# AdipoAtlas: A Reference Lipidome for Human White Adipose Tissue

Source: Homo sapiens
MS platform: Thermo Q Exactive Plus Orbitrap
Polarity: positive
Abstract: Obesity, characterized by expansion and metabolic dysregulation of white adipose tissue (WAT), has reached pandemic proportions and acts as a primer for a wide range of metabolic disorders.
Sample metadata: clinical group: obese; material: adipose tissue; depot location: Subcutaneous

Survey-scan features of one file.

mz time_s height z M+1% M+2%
551.356 47 1.2e6 - - -
510.437 47 1.2e6 - - -
554.463 47 1.0e6 - - -
487.361 47 9.5e5 - - -
384.082 47 9.1e5 - - -
240.196 47 7.8e5 - - -
642.585 47 7.1e5 - - -
384.296 47 7.0e5 - - -
179.107 47 6.4e5 - - -
184.133 47 6.4e5 - - -
196.170 47 5.7e5 - - -
784.666 47 5.6e5 - - -
202.098 47 5.3e5 - - -
540.447 48 2.4e6 1 32 -
191.023 48 2.2e6 - - -
598.453 48 2.2e6 - - -
342.300 48 1.4e6 - - -
223.154 48 1.1e6 - - -
626.484 48 1.1e6 - - -
198.149 48 1.0e6 - - -
171.149 48 8.7e5 - - -
700.572 48 7.9e5 - - -
334.479 48 7.6e5 - - -
200.128 48 6.0e5 - - -
249.065 48 1.5e6 - - -
666.492 48 1.5e6 - - -
256.851 48 1.1e6 - - -
316.239 48 8.5e5 - - -
301.216 48 8.2e5 - - -
247.181 48 7.9e5 - - -
325.293 48 6.7e5 - - -
384.322 49 2.2e6 - - -
212.165 49 1.6e6 - - -
654.442 49 1.5e6 - - -
604.442 49 1.1e6 - - -
385.274 49 1.1e6 - - -
361.183 49 9.9e5 - - -
181.072 49 9.1e5 - - -
242.175 49 9.1e5 - - -
255.207 49 7.8e5 - - -
268.227 49 7.6e5 - - -
304.227 49 7.5e5 - - -
466.387 49 6.8e5 - - -
186.113 49 5.6e5 - - -
698.469 49 1.9e6 1 35 -
215.125 49 1.6e6 - - -
204.113 49 1.4e6 - - -
372.322 49 1.2e6 - - -
504.441 49 1.1e6 - - -
342.212 49 1.1e6 - - -
189.081 49 7.6e5 - - -
284.237 49 6.0e5 - - -
596.437 49 5.9e5 - - -
189.053 49 5.7e5 - - -
576.411 50 1.8e6 1 47 -
584.474 50 1.4e6 1 45 -
195.118 50 7.8e5 - - -
537.260 50 7.3e5 - - -
643.482 50 6.6e5 - - -
519.461 50 6.5e5 - - -
371.291 50 5.7e5 - - -
841.607 50 5.4e5 - - -
154.123 50 5.0e5 - - -
617.512 50 4.9e5 - - -
556.304 51 1.6e6 - - -
337.167 51 1.2e6 - - -
370.307 51 9.0e5 - - -
226.155 51 8.4e5 - - -
595.382 51 8.2e5 - - -
797.552 51 7.8e5 - - -
574.314 51 6.5e5 - - -
670.510 51 6.4e5 - - -
813.576 51 6.2e5 - - -
361.274 51 5.3e5 - - -
824.581 51 7.5e5 - - -
529.414 51 7.0e5 - - -
177.112 52 1.9e6 - - -
270.191 52 1.7e6 - - -
642.479 52 1.5e6 - - -
743.498 52 8.0e5 - - -
196.154 52 7.9e5 - - -
822.564 52 6.4e5 - - -
796.549 52 1.3e6 - - -
270.218 52 1.0e6 - - -
169.126 52 5.5e5 - - -
228.160 52 4.5e5 - - -
354.264 52 3.7e5 - - -
456.244 52 3.7e5 - - -
279.144 53 1.4e6 - - -
228.121 53 1.0e6 - - -
281.248 53 9.6e5 - - -
330.228 53 7.2e5 - - -
325.238 53 7.0e5 - - -
331.259 53 6.4e5 - - -
770.526 53 6.4e5 - - -
714.536 53 5.0e5 - - -
235.118 53 4.8e5 - - -
358.259 53 3.6e5 - - -
321.243 53 3.5e5 - - -
528.411 53 2.5e6 - - -
299.258 53 2.1e6 - - -
742.495 53 2.0e6 - - -
620.437 53 1.6e6 1 48 -
686.505 53 1.5e6 1 57 -
233.079 53 1.4e6 - - -
295.191 53 1.4e6 - - -
648.469 53 1.2e6 - - -
386.239 53 1.1e6 1 28 -
207.149 53 1.1e6 - - -
253.165 53 1.0e6 - - -
628.500 53 1.0e6 - - -
233.150 53 9.2e5 - - -
400.254 53 9.0e5 - - -
293.211 53 7.7e5 - - -
296.230 53 7.2e5 - - -
293.161 53 6.6e5 - - -
642.515 53 6.6e5 - - -
283.263 53 6.3e5 - - -
445.392 53 5.7e5 - - -
352.178 53 4.4e5 - - -
153.128 53 4.0e5 - - -
342.254 53 3.9e5 - - -
684.489 53 3.6e5 - - -
227.128 53 3.4e5 - - -
586.453 54 2.1e6 1 35 -
342.081 54 1.0e6 - - -
316.155 54 9.1e5 - - -
395.220 54 8.9e5 - - -
814.552 54 7.1e5 - - -
307.227 54 5.0e5 - - -
311.258 54 4.9e5 - - -
215.089 54 4.2e5 - - -
166.095 54 4.0e5 - - -
656.531 54 3.5e5 - - -
314.269 54 5.7e5 - - -
328.248 54 3.2e5 - - -
784.578 54 3.1e5 - - -
288.150 55 1.4e6 - - -
277.216 55 1.2e6 - - -
296.171 55 6.1e5 - - -
388.242 55 4.8e5 - - -
377.178 55 3.4e5 - - -
293.091 55 1.1e6 - - -
333.254 55 6.7e5 - - -
322.186 55 4.6e5 - - -
197.129 55 3.5e5 - - -
327.142 55 3.0e5 - - -
417.307 55 2.8e5 - - -
153.114 56 1.4e6 - - -
305.160 56 1.1e6 - - -
314.217 56 1.0e6 - - -
165.114 56 1.0e6 - - -
311.222 56 6.2e5 - - -
192.125 56 3.9e5 - - -
500.395 56 3.6e5 - - -
728.516 56 2.7e5 - - -
223.169 56 2.6e5 - - -
168.102 56 2.4e5 - - -
572.437 56 1.6e6 1 32 -
280.235 56 7.7e5 - - -
298.246 56 7.0e5 - - -
692.495 56 5.2e5 - - -
758.563 56 5.0e5 - - -
420.287 56 3.6e5 - - -
157.122 56 3.0e5 - - -
327.253 56 2.8e5 - - -
188.165 56 2.3e5 - - -
644.495 57 2.6e6 1 38 8
786.521 57 2.1e6 1 41 -
323.170 57 1.8e6 - - -
730.531 57 1.4e6 1 39 -
664.464 57 1.2e6 1 34 -
163.098 57 1.2e6 - - -
271.227 57 8.8e5 - - -
389.276 57 7.7e5 - - -
329.086 57 7.1e5 - - -
672.526 57 6.9e5 - - -
345.152 57 6.2e5 - - -
430.265 57 6.2e5 - - -
189.074 57 5.5e5 - - -
300.262 57 5.5e5 - - -
337.117 57 4.9e5 - - -
506.457 57 4.3e5 - - -
394.272 57 4.3e5 - - -
438.298 57 3.7e5 - - -
175.148 57 2.5e5 - - -
153.066 57 2.2e6 - - -
630.479 57 1.4e6 1 34 -
444.281 57 8.8e5 - - -
438.306 57 6.3e5 2 46 -
218.007 57 5.0e5 - - -
339.326 57 3.9e5 - - -
686.541 57 3.2e5 - - -
253.216 58 2.9e5 - - -
284.207 58 2.0e6 - - -
159.008 58 8.4e5 - - -
389.178 58 5.9e5 - - -
617.467 58 4.2e5 - - -
704.506 58 3.7e5 - - -
673.530 58 2.6e5 - - -
